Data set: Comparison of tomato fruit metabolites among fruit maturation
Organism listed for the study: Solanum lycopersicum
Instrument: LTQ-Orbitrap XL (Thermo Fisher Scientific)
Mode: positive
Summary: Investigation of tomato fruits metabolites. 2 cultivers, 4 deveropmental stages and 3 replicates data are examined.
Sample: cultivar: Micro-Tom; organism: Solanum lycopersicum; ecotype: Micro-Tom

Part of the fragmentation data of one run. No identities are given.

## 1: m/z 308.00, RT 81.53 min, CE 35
mass/charge;abundance
168.80;12
231.03;11
266.93;100
270.84;5
271.81;3
278.83;42
280.33;12
286.12;6
290.92;3

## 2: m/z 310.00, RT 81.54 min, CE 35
mass/charge;abundance
112.90;36
282.73;77
288.02;51
289.31;78
291.97;100
293.04;41
301.35;62

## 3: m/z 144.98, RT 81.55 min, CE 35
mass/charge;abundance
144.50;100

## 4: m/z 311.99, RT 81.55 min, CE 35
mass/charge;abundance
214.03;49
255.96;25
268.93;16
270.80;81
291.78;100
292.72;14
293.80;72
294.89;20

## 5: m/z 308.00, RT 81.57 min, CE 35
mass/charge;abundance
218.97;7
279.77;30
286.94;100
290.13;10
290.82;35

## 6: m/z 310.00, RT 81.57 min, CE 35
mass/charge;abundance
218.03;29
268.75;100
283.35;20
289.30;30
292.05;68

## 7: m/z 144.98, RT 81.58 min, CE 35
mass/charge;abundance
144.54;100

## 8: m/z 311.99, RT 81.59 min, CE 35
mass/charge;abundance
267.79;1
270.70;1
275.72;1
279.82;1
293.91;1
311.61;100

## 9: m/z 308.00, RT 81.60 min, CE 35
mass/charge;abundance
173.96;1
179.15;1
184.98;1
289.87;1
307.63;100

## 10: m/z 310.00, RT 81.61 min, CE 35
mass/charge;abundance
178.81;29
237.95;25
245.75;7
272.80;26
281.84;100
289.99;27
291.08;56
291.71;64

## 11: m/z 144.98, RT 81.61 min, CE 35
mass/charge;abundance
120.84;100

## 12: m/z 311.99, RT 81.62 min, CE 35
mass/charge;abundance
94.90;1
270.74;1
294.01;1
294.97;1
311.62;100

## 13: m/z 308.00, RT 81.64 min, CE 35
mass/charge;abundance
220.89;100
223.76;32
266.92;38
291.31;48

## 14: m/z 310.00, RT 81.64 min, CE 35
mass/charge;abundance
184.81;1
251.75;1
281.82;1
288.84;1
290.80;1
309.64;100

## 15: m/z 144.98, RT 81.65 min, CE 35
mass/charge;abundance
144.53;100

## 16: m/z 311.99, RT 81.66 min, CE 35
mass/charge;abundance
138.83;14
168.97;14
179.86;20
183.95;8
199.82;16
233.81;9
252.06;17
265.80;30
270.77;42
283.20;5
291.10;100
293.93;24

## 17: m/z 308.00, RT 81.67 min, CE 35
mass/charge;abundance
231.95;1
277.00;1
279.86;1
290.06;1
299.06;1
302.31;1
307.63;100

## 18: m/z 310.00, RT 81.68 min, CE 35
mass/charge;abundance
267.78;1
281.74;1
289.36;1
309.64;100

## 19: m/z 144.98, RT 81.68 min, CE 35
mass/charge;abundance
144.57;100

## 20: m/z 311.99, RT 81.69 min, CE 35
mass/charge;abundance
248.85;34
253.78;33
255.90;6
283.89;25
293.84;65
294.87;100

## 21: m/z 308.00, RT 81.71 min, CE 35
mass/charge;abundance
98.90;1
158.08;1
230.25;1
243.88;1
247.80;1
266.76;1
271.94;1
289.76;1
291.02;1
307.61;100

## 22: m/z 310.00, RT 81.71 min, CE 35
mass/charge;abundance
175.93;1
220.90;1
248.79;1
273.71;1
289.82;1
291.95;1
292.98;1
297.22;1
309.62;100

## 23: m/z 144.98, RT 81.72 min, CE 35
mass/charge;abundance
144.52;100

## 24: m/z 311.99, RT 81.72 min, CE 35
mass/charge;abundance
166.02;13
235.99;29
247.92;7
253.79;32
265.32;8
270.73;100
275.92;44
284.77;5
291.28;8
293.93;41
294.87;5
302.80;6

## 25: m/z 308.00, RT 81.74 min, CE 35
mass/charge;abundance
211.86;1
263.91;1
279.01;1
280.01;1
280.82;1
281.79;1
289.80;1
290.91;1
299.15;1
307.63;100

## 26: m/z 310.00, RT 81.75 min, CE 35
mass/charge;abundance
147.84;1
221.84;1
246.79;1
263.82;1
269.07;1
281.82;1
289.09;1
289.90;1
291.88;1
300.86;1
307.32;1
309.61;100

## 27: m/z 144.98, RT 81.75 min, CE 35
mass/charge;abundance
144.49;100

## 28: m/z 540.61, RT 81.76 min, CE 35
mass/charge;abundance
326.80;7
491.04;1
509.42;2
522.81;9
523.80;1
525.28;1
534.66;100
536.31;2
540.88;3

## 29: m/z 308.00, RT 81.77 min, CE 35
mass/charge;abundance
111.87;1
122.84;1
248.99;1
266.72;1
272.23;1
289.91;1
307.63;100

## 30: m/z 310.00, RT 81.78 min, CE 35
mass/charge;abundance
231.06;1
251.22;1
290.02;1
290.75;1
292.26;1
309.60;100

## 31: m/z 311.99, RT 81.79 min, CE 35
mass/charge;abundance
257.99;18
267.80;8
276.70;7
286.91;69
290.80;31
291.75;69
293.70;100

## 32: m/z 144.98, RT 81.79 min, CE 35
mass/charge;abundance
144.52;100

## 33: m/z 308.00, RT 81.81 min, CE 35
mass/charge;abundance
102.02;1
169.91;1
223.95;1
239.80;1
266.90;1
279.75;1
307.62;100

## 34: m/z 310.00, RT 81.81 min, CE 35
mass/charge;abundance
166.95;3
167.82;5
236.09;2
251.78;2
267.73;100
274.01;3
281.79;22
291.71;20

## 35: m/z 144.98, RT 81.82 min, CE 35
mass/charge;abundance
144.55;100

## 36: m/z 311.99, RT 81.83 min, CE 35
mass/charge;abundance
194.80;1
195.98;1
253.76;1
269.73;1
283.73;1
291.75;1
293.92;1
294.77;1
311.63;100

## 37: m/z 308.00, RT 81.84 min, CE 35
mass/charge;abundance
153.91;1
249.92;1
266.79;1
279.73;1
280.88;1
289.77;1
291.09;1
298.74;1
305.76;1
307.60;100

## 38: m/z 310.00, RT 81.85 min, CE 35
mass/charge;abundance
181.91;33
237.93;18
249.87;42
251.86;22
281.86;44
292.07;81
293.19;39
295.12;100

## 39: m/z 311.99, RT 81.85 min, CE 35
mass/charge;abundance
196.00;12
253.06;7
258.71;9
263.06;13
292.96;40
293.87;100

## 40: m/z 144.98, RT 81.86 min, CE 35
mass/charge;abundance
144.53;100
